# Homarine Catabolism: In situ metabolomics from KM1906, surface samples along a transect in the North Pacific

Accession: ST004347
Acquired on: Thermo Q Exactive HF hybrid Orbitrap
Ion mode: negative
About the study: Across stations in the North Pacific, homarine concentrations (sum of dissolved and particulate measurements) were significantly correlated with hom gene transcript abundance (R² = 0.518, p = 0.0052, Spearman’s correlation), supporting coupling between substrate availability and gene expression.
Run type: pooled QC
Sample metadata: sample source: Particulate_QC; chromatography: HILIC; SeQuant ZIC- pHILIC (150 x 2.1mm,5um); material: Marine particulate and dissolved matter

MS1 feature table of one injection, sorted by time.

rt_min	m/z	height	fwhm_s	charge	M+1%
17.78	440.872	6.6e4	30	-	-
17.78	560.794	5.8e4	9	-	-
17.79	118.040	4.1e5	33	-	-
17.79	78.966	1.6e5	75	-	-
17.79	191.056	9.8e4	9	-	-
17.79	119.060	9.2e4	34	-	-
17.79	183.067	8.7e4	19	-	-
17.79	89.013	8.4e4	8	-	-
17.79	228.089	8.2e4	13	-	-
17.79	174.066	8.2e4	8	-	-
17.79	185.083	7.1e4	14	-	-
17.79	200.094	7.1e4	10	-	-
17.79	158.046	6.7e4	18	-	-
17.79	388.820	6.7e4	19	-	-
17.79	158.072	6.3e4	11	-	-
17.79	147.029	6.2e4	21	-	-
17.79	98.035	5.8e4	14	-	-
17.79	156.056	5.7e4	9	-	-
17.81	338.895	1.1e5	34	-	-
17.82	122.035	3.0e5	18	-	-
17.82	90.009	2.1e5	11	-	-
17.82	146.035	1.5e5	18	-	-
17.82	133.040	1.4e5	11	-	-
17.82	184.062	1.1e5	9	-	-
17.82	145.097	1.1e5	36	-	-
17.82	135.055	1.0e5	6	-	-
17.82	116.024	9.9e4	35	-	-
17.82	193.073	8.6e4	19	-	-
17.82	87.019	6.2e4	14	-	-
17.82	196.062	6.0e4	5	-	-
17.84	473.283	8.7e4	86	-	-
17.84	475.842	8.1e4	19	-	-
17.85	337.898	1.7e5	47	-	-
17.85	319.063	8.5e4	22	-	-
17.87	212.970	3.7e5	13	-	-
17.87	72.008	6.3e4	18	-	-
17.87	397.864	6.2e4	16	-	-
17.88	244.976	1.4e5	14	-	-
17.88	143.070	7.4e4	62	-	-
17.88	262.953	6.3e4	8	-	-
17.88	499.150	5.5e4	14	-	-
17.90	95.975	2.3e5	15	-	-
17.90	150.030	1.1e5	8	-	-
17.90	178.061	8.7e4	8	-	-
17.90	135.030	7.1e4	11	-	-
17.90	120.019	6.2e4	11	-	-
17.90	340.931	6.2e4	9	-	-
17.91	146.024	6.3e4	37	-	-
17.91	138.943	5.3e4	11	-	-
17.93	158.016	6.8e4	9	-	-
17.95	204.988	1.3e5	20	-	-
17.96	161.082	6.8e4	18	-	-
17.96	394.974	6.5e4	24	-	-
17.98	398.873	7.9e4	57	-	-
17.98	210.972	5.3e4	11	-	-
17.99	380.862	7.8e4	38	-	-
18.01	196.062	5.4e4	7	-	-
18.02	329.030	9.8e4	14	-	-
18.04	191.093	6.8e4	33	-	-
18.05	174.961	5.8e4	27	-	-
18.05	225.089	5.6e4	7	-	-
18.05	88.003	5.4e4	21	-	-
18.07	144.056	1.7e5	21	-	-
18.08	91.021	3.7e5	267	-	-
18.08	61.001	2.1e5	8	-	-
18.12	114.935	6.7e4	21	-	-
18.13	122.035	3.0e5	9	-	-
18.13	188.057	6.6e4	18	-	-
18.15	252.999	1.3e5	28	-	-
18.15	151.039	6.5e4	7	-	-
18.15	293.891	5.8e4	6	-	-
18.16	475.841	9.2e4	8	-	-
18.16	288.909	8.3e4	9	-	-
18.18	195.051	7.9e4	49	-	-
18.18	158.016	5.5e4	10	-	-
18.19	171.067	3.3e5	9	-	-
18.19	165.077	8.8e4	5	-	-
18.19	194.927	8.2e4	15	-	-
18.19	311.902	6.1e4	31	-	-
18.19	484.880	5.9e4	14	-	-
18.21	66.008	4.1e5	5	-	-
18.21	130.040	4.0e5	6	-	-
18.21	157.051	3.7e5	5	-	-
18.21	107.043	2.9e5	9	-	-
18.21	175.062	2.8e5	9	-	-
18.21	121.040	2.3e5	14	-	-
18.21	149.046	2.2e5	5	-	-
18.21	138.066	2.0e5	18	-	-
18.21	198.078	1.9e5	6	-	-
18.21	111.019	1.8e5	6	-	-
18.21	144.056	1.7e5	8	-	-
18.21	172.062	1.5e5	7	-	-
18.21	173.046	1.5e5	8	-	-
18.21	150.030	1.2e5	14	-	-
18.21	69.008	1.2e5	28	-	-
18.21	134.071	1.1e5	7	-	-
18.21	225.089	1.0e5	24	-	-
18.21	164.082	8.9e4	17	-	-
18.21	156.056	8.5e4	19	-	-
18.21	151.062	8.0e4	8	-	-
